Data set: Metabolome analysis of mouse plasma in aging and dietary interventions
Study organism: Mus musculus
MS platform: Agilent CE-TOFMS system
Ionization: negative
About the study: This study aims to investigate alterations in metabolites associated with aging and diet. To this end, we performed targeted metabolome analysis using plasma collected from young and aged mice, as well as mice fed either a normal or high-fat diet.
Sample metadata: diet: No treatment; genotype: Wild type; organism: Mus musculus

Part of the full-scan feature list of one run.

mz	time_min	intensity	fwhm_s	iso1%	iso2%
60.763	24.95	3.0e3	5	-	-
61.190	24.98	2.4e3	5	-	-
682.030	24.98	1.4e3	6	-	-
60.184	24.99	6.8e3	6	-	-
61.847	24.99	1.4e3	5	-	-
61.938	24.99	1.3e3	15	-	-
119.962	25.01	6.9e3	6	-	-
106.021	25.01	1.6e3	11	-	-
60.220	25.02	6.2e3	5	-	-
120.689	25.02	2.9e3	5	-	-
65.997	25.02	1.5e3	9	-	-
150.043	25.02	1.3e3	14	-	-
118.552	25.03	1.8e3	7	-	-
121.560	25.03	1.6e3	4	-	-
144.990	25.04	2.1e3	6	-	-
94.991	25.04	1.7e3	11	-	-
58.972	25.05	4.3e3	11	-	-
59.896	25.07	7.9e3	6	-	-
118.933	25.07	1.7e3	6	-	-
58.914	25.08	4.0e3	8	-	-
124.040	25.08	1.5e3	8	-	-
92.342	25.09	3.3e3	7	-	-
118.527	25.09	1.7e3	7	-	-
60.166	25.10	7.2e3	18	-	-
77.996	25.10	4.4e3	100	-	-
60.963	25.10	2.6e3	9	-	-
92.620	25.10	1.7e3	7	-	-
194.989	25.11	2.1e3	5	-	-
92.218	25.12	4.5e3	9	-	-
61.089	25.12	3.2e3	6	-	-
120.875	25.12	2.6e3	6	-	-
121.547	25.12	1.6e3	7	-	-
120.715	25.14	2.9e3	4	-	-
120.766	25.14	2.8e3	5	-	-
118.148	25.14	1.9e3	4	-	-
60.509	25.15	3.8e3	5	-	-
61.245	25.17	2.2e3	5	-	-
194.984	25.17	2.1e3	4	-	-
59.936	25.18	7.6e3	5	-	-
120.971	25.18	2.5e3	10	-	-
120.357	25.19	4.6e3	5	-	-
118.717	25.19	1.7e3	10	-	-
120.173	25.21	7.1e3	7	-	-
60.184	25.21	6.7e3	7	-	-
194.988	25.22	2.1e3	5	-	-
61.769	25.22	1.4e3	5	-	-
121.297	25.24	2.0e3	7	-	-
118.128	25.24	1.8e3	5	-	-
121.926	25.27	1.3e3	5	-	-
61.135	25.28	2.4e3	6	-	-
62.031	25.28	2.4e3	6	-	-
121.265	25.28	2.1e3	4	-	-
58.865	25.29	4.1e3	7	-	-
61.600	25.29	1.6e3	4	-	-
61.664	25.29	1.6e3	4	-	-
60.709	25.30	3.1e3	5	-	-
123.989	25.30	1.6e3	9	-	-
344.977	25.31	1.4e3	128	-	-
60.184	25.32	6.6e3	12	-	-
58.527	25.33	2.8e3	11	-	-
118.185	25.33	2.0e3	7	-	-
150.043	25.34	1.5e3	20	-	-
58.776	25.37	4.4e3	7	-	-
92.425	25.37	2.5e3	9	-	-
118.958	25.37	1.7e3	8	-	-
122.118	25.37	1.3e3	9	-	-
60.251	25.38	5.9e3	7	-	-
92.219	25.39	5.2e3	6	-	-
144.995	25.39	2.0e3	9	-	-
106.021	25.39	1.8e3	37	-	-
60.736	25.40	3.1e3	9	-	-
682.022	25.41	1.7e3	37	-	-
144.991	25.42	2.0e3	5	-	-
62.028	25.43	2.2e3	7	-	-
58.682	25.46	4.1e3	5	-	-
118.609	25.46	1.8e3	10	-	-
66.000	25.46	1.5e3	25	-	-
89.024	25.46	1.4e3	9	-	-
121.971	25.46	1.4e3	7	-	-
60.270	25.47	5.7e3	5	-	-
123.993	25.47	2.0e3	15	-	-
60.917	25.48	2.5e3	7	-	-
60.958	25.48	2.4e3	5	-	-
124.039	25.48	1.8e3	5	-	-
120.958	25.49	2.5e3	11	-	-
118.394	25.49	1.9e3	15	-	-
137.047	25.50	2.3e3	624	-	-
59.913	25.52	8.1e3	4	-	-
134.044	25.52	3.0e3	89	-	-
60.148	25.53	7.2e3	13	-	-
60.166	25.53	6.8e3	8	-	-
61.090	25.53	3.1e3	7	-	-
194.989	25.53	2.1e3	15	-	-
124.034	25.53	1.8e3	6	-	-
61.687	25.53	1.6e3	5	-	-
89.028	25.54	1.3e3	13	-	-
118.622	25.56	1.6e3	6	-	-
121.868	25.56	1.4e3	11	-	-
61.208	25.58	2.5e3	7	-	-
118.010	25.58	1.8e3	3	-	-
144.991	25.59	2.0e3	7	-	-
92.291	25.60	3.7e3	7	-	-
92.565	25.60	1.8e3	4	-	-
60.419	25.61	4.6e3	5	-	-
61.154	25.61	2.4e3	5	-	-
118.457	25.61	1.9e3	7	-	-
121.759	25.61	1.4e3	9	-	-
61.911	25.61	1.3e3	4	-	-
62.103	25.61	1.3e3	8	-	-
61.755	25.62	1.5e3	4	-	-
121.534	25.63	1.6e3	4	-	-
121.688	25.63	1.5e3	5	-	-
144.995	25.66	1.9e3	14	-	-
144.991	25.68	1.8e3	4	-	-
194.984	25.69	2.2e3	5	-	-
92.638	25.69	1.5e3	6	-	-
89.024	25.69	1.4e3	3	-	-
124.034	25.71	1.7e3	11	-	-
92.269	25.72	3.8e3	7	-	-
60.717	25.72	3.1e3	6	-	-
92.224	25.73	4.3e3	3	-	-
58.842	25.73	4.1e3	8	-	-
120.331	25.74	4.9e3	6	-	-
120.574	25.74	3.7e3	8	-	-
61.924	25.74	1.3e3	3	-	-
58.937	25.76	4.5e3	4	-	-
121.522	25.76	1.7e3	8	-	-
60.184	25.78	6.7e3	13	-	-
120.855	25.78	2.7e3	7	-	-
61.272	25.79	2.1e3	5	-	-
94.992	25.79	1.8e3	15	-	-
62.062	25.79	1.4e3	5	-	-
120.173	25.80	7.2e3	16	-	-
58.651	25.80	4.0e3	7	-	-
60.899	25.80	2.6e3	9	-	-
118.413	25.80	1.9e3	5	-	-
91.033	25.80	1.7e3	4	-	-
61.217	25.81	2.2e3	3	-	-
58.883	25.82	4.1e3	7	-	-
120.804	25.83	2.5e3	6	-	-
119.936	25.85	6.8e3	7	-	-
92.291	25.85	3.5e3	9	-	-
60.378	25.86	4.7e3	6	-	-
60.609	25.86	3.6e3	5	-	-
120.728	25.86	3.3e3	8	-	-
61.664	25.86	1.6e3	5	-	-
60.781	25.87	2.8e3	5	-	-
194.984	25.87	2.1e3	7	-	-
92.302	25.89	3.5e3	9	-	-
61.126	25.90	2.5e3	4	-	-
60.799	25.91	2.8e3	7	-	-
120.996	25.91	2.3e3	5	-	-
118.375	25.91	1.9e3	5	-	-
194.989	25.92	2.2e3	4	-	-
60.572	25.93	3.9e3	4	-	-
294.982	25.93	1.7e3	55	-	-
124.035	25.93	1.6e3	10	-	-
60.555	25.95	3.6e3	7	-	-
106.025	25.95	1.7e3	10	-	-
118.964	25.96	1.7e3	8	-	-
121.701	25.96	1.5e3	6	-	-
58.865	25.97	4.2e3	7	-	-
61.418	25.97	1.8e3	6	-	-
144.990	25.98	2.1e3	8	-	-
121.675	25.98	1.5e3	5	-	-
92.728	25.98	1.3e3	5	-	-
194.983	25.99	2.2e3	3	-	-
118.438	25.99	1.9e3	9	-	-
123.993	25.99	1.8e3	11	-	-
61.650	25.99	1.7e3	6	-	-
121.560	25.99	1.6e3	11	-	-
58.611	26.00	3.5e3	5	-	-
92.380	26.00	2.8e3	7	-	-
61.628	26.00	1.6e3	7	-	-
118.413	26.01	1.8e3	7	-	-
117.971	26.02	1.5e3	5	-	-
72.995	26.02	1.5e3	21	-	-
123.989	26.05	1.8e3	13	-	-
59.900	26.06	8.3e3	3	-	-
58.691	26.06	4.0e3	7	-	-
121.458	26.06	1.8e3	5	-	-
106.025	26.06	1.7e3	3	-	-
92.587	26.06	1.7e3	6	-	-
92.739	26.06	1.3e3	5	-	-
60.808	26.07	2.9e3	4	-	-
118.691	26.07	1.7e3	9	-	-
61.751	26.08	1.5e3	5	-	-
121.240	26.10	2.0e3	7	-	-
118.971	26.10	1.6e3	6	-	-
58.713	26.11	4.0e3	5	-	-
60.681	26.11	3.3e3	6	-	-
121.271	26.12	2.0e3	5	-	-
682.022	26.12	1.8e3	60	-	-
157.038	26.13	3.4e3	29	-	-
58.580	26.15	3.5e3	6	-	-
61.235	26.15	2.2e3	7	-	-
65.997	26.15	1.3e3	7	-	-
72.993	26.15	1.3e3	17	-	-
60.166	26.16	6.7e3	5	-	-
118.742	26.16	1.7e3	10	-	-
92.196	26.17	4.8e3	3	-	-
92.722	26.17	1.4e3	6	-	-
120.421	26.18	4.2e3	3	-	-
120.523	26.18	3.6e3	4	-	-
120.638	26.18	3.3e3	5	-	-
121.278	26.18	2.1e3	11	-	-
121.342	26.18	1.9e3	5	-	-
118.009	26.18	1.8e3	7	-	-
120.715	26.19	3.0e3	8	-	-
94.991	26.19	1.6e3	15	-	-
60.184	26.20	6.9e3	26	-	-
194.988	26.20	2.4e3	12	-	-
61.381	26.20	1.9e3	7	-	-
58.727	26.21	4.3e3	9	-	-
77.996	26.21	4.2e3	83	-	-
155.004	26.21	1.7e3	7	-	-
122.138	26.21	1.3e3	5	-	-
58.563	26.22	3.1e3	5	-	-
77.024	26.22	1.4e3	6	-	-
60.518	26.23	3.8e3	5	-	-
61.349	26.23	2.1e3	7	-	-
58.811	26.25	4.0e3	6	-	-
61.090	26.25	3.0e3	7	-	-
121.355	26.25	1.9e3	6	-	-
123.990	26.25	1.5e3	5	-	-
60.138	26.26	7.5e3	7	-	-
120.274	26.26	5.1e3	4	-	-
92.559	26.26	1.9e3	3	-	-
119.988	26.27	5.9e3	5	-	-
60.890	26.28	2.7e3	6	-	-
106.021	26.28	1.9e3	9	-	-
60.464	26.29	4.3e3	6	-	-
61.112	26.29	2.9e3	11	-	-
118.091	26.29	1.8e3	7	-	-
118.749	26.29	1.6e3	4	-	-
121.932	26.29	1.4e3	7	-	-
144.991	26.30	2.1e3	7	-	-
65.997	26.30	1.4e3	7	-	-
120.281	26.31	5.1e3	5	-	-
118.654	26.31	1.7e3	6	-	-
92.269	26.32	3.7e3	7	-	-
60.763	26.32	3.1e3	3	-	-
121.182	26.32	2.3e3	4	-	-
61.409	26.32	1.9e3	4	-	-
123.994	26.32	1.8e3	15	-	-
121.368	26.34	1.8e3	5	-	-
61.669	26.34	1.6e3	4	-	-
77.999	26.35	3.6e3	5	-	-
61.518	26.35	1.7e3	3	-	-
94.992	26.35	1.6e3	7	-	-
94.016	26.36	4.8e3	54	-	-
92.369	26.36	3.1e3	5	-	-
61.190	26.36	2.3e3	6	-	-
121.220	26.36	2.2e3	6	-	-
123.990	26.37	1.8e3	7	-	-
62.025	26.38	2.3e3	3	-	-
58.901	26.39	4.0e3	6	-	-
58.722	26.40	4.3e3	7	-	-
157.038	26.40	4.0e3	12	-	-
194.989	26.40	2.1e3	15	-	-
154.999	26.40	1.7e3	6	-	-
58.758	26.41	4.2e3	9	-	-
118.603	26.42	1.8e3	5	-	-
94.996	26.42	1.4e3	9	-	-
150.048	26.42	1.4e3	7	-	-
89.027	26.44	1.4e3	6	-	-
61.911	26.44	1.4e3	4	-	-
118.780	26.45	1.7e3	7	-	-
121.753	26.45	1.5e3	8	-	-
66.001	26.45	1.3e3	10	-	-
58.967	26.46	4.6e3	4	-	-
60.863	26.46	2.6e3	3	-	-
120.173	26.47	7.1e3	8	-	-
121.252	26.47	2.1e3	5	-	-
61.117	26.48	2.7e3	7	-	-
61.682	26.49	1.5e3	7	-	-
58.972	26.50	4.3e3	9	-	-
58.785	26.50	4.2e3	7	-	-
124.038	26.50	1.7e3	6	-	-
60.491	26.51	4.0e3	6	-	-
144.996	26.51	1.9e3	43	-	-
118.502	26.51	1.8e3	7	-	-
120.690	26.52	2.9e3	4	-	-
61.774	26.54	1.4e3	4	-	-
60.917	26.55	2.5e3	5	-	-
121.868	26.55	1.4e3	5	-	-
58.633	26.56	3.8e3	12	-	-
60.184	26.57	6.4e3	8	-	-
60.672	26.58	3.2e3	8	-	-
124.035	26.58	1.6e3	10	-	-
94.992	26.58	1.5e3	6	-	-
73.030	26.58	1.4e3	109	-	-
121.791	26.58	1.4e3	3	-	-
61.751	26.59	1.5e3	5	-	-
61.829	26.59	1.4e3	4	-	-
150.043	26.59	1.4e3	36	-	-
72.993	26.60	1.4e3	17	-	-
66.001	26.60	1.3e3	8	-	-
91.036	26.61	1.3e3	6	-	-
60.369	26.62	4.8e3	5	-	-
92.246	26.62	4.3e3	9	-	-
62.031	26.62	2.4e3	6	-	-
118.565	26.62	1.9e3	5	-	-
118.926	26.62	1.8e3	6	-	-
144.996	26.64	1.9e3	9	-	-
61.427	26.64	1.8e3	6	-	-
60.166	26.65	7.2e3	15	-	-
106.023	26.65	1.9e3	9	-	-
61.893	26.65	1.4e3	5	-	-
121.849	26.65	1.3e3	7	-	-
60.206	26.66	6.3e3	3	-	-
60.324	26.66	5.1e3	5	-	-
123.990	26.66	1.9e3	9	-	-
120.173	26.67	7.3e3	6	-	-
118.958	26.69	1.7e3	5	-	-
58.971	26.71	4.6e3	5	-	-
58.802	26.71	4.3e3	7	-	-
120.728	26.71	2.9e3	5	-	-
61.162	26.71	2.4e3	7	-	-
118.439	26.71	1.9e3	5	-	-
121.611	26.71	1.7e3	10	-	-
94.015	26.72	4.4e3	3	-	-
61.263	26.72	2.1e3	5	-	-
92.257	26.74	3.9e3	11	-	-
61.696	26.74	1.5e3	7	-	-
60.184	26.75	6.9e3	15	-	-
120.862	26.75	2.7e3	5	-	-
134.047	26.76	2.4e3	4	-	-
194.984	26.76	2.2e3	12	-	-
92.526	26.76	1.9e3	7	-	-
62.057	26.76	1.3e3	5	-	-
120.485	26.77	3.8e3	7	-	-
77.022	26.77	2.2e3	7	-	-
61.755	26.77	1.5e3	6	-	-
62.029	26.78	2.5e3	5	-	-
58.972	26.80	4.1e3	3	-	-
120.990	26.80	2.3e3	5	-	-
121.284	26.80	2.0e3	6	-	-
94.992	26.80	1.7e3	15	-	-
682.022	26.81	1.7e3	56	-	-
59.954	26.83	7.4e3	5	-	-
61.090	26.83	3.0e3	7	-	-
61.618	26.83	1.6e3	14	-	-
144.991	26.84	1.8e3	11	-	-
150.048	26.84	1.4e3	5	-	-
60.482	26.85	4.2e3	7	-	-
123.989	26.86	1.8e3	12	-	-
118.654	26.86	1.8e3	13	-	-
58.457	26.86	1.5e3	6	-	-
58.910	26.87	4.2e3	6	-	-
118.287	26.87	2.1e3	6	-	-
121.457	26.87	1.8e3	7	-	-
61.527	26.87	1.6e3	7	-	-
62.031	26.88	2.6e3	8	-	-
58.718	26.89	4.2e3	5	-	-
121.875	26.89	1.3e3	5	-	-
120.173	26.91	7.0e3	7	-	-
94.018	26.91	4.4e3	11	-	-
60.894	26.91	2.5e3	3	-	-
121.842	26.91	1.4e3	12	-	-
60.256	26.94	5.8e3	4	-	-
61.358	26.94	2.0e3	10	-	-
123.993	26.95	1.9e3	19	-	-
61.545	26.95	1.7e3	6	-	-
120.651	26.96	3.5e3	5	-	-
121.599	26.96	1.6e3	5	-	-
62.066	26.96	1.4e3	13	-	-
66.001	26.96	1.4e3	14	-	-
92.358	26.97	3.1e3	4	-	-
60.365	26.98	4.8e3	3	-	-
92.246	26.98	3.9e3	9	-	-
60.546	26.98	3.7e3	5	-	-
121.945	26.98	1.4e3	6	-	-
72.994	26.98	1.3e3	32	-	-
120.190	26.99	7.0e3	3	-	-
121.252	26.99	2.1e3	6	-	-
60.953	27.00	2.5e3	5	-	-
144.995	27.00	1.7e3	8	-	-
61.728	27.00	1.5e3	11	-	-
150.047	27.00	1.3e3	5	-	-
94.016	27.03	4.9e3	63	-	-
65.999	27.03	1.5e3	21	-	-
121.945	27.03	1.4e3	6	-	-
60.166	27.04	7.1e3	4	-	-
60.908	27.04	2.6e3	5	-	-
61.500	27.04	1.7e3	5	-	-
121.862	27.04	1.3e3	5	-	-
60.550	27.05	3.9e3	5	-	-
92.688	27.06	1.5e3	6	-	-
194.989	27.07	2.1e3	13	-	-
58.700	27.08	4.2e3	4	-	-
92.313	27.08	3.5e3	7	-	-
117.983	27.08	1.4e3	5	-	-
59.904	27.09	8.1e3	7	-	-
119.898	27.09	7.0e3	7	-	-
61.664	27.09	1.6e3	11	-	-
118.780	27.11	1.5e3	5	-	-
60.527	27.13	3.8e3	8	-	-
121.586	27.13	1.6e3	5	-	-
62.085	27.13	1.4e3	4	-	-
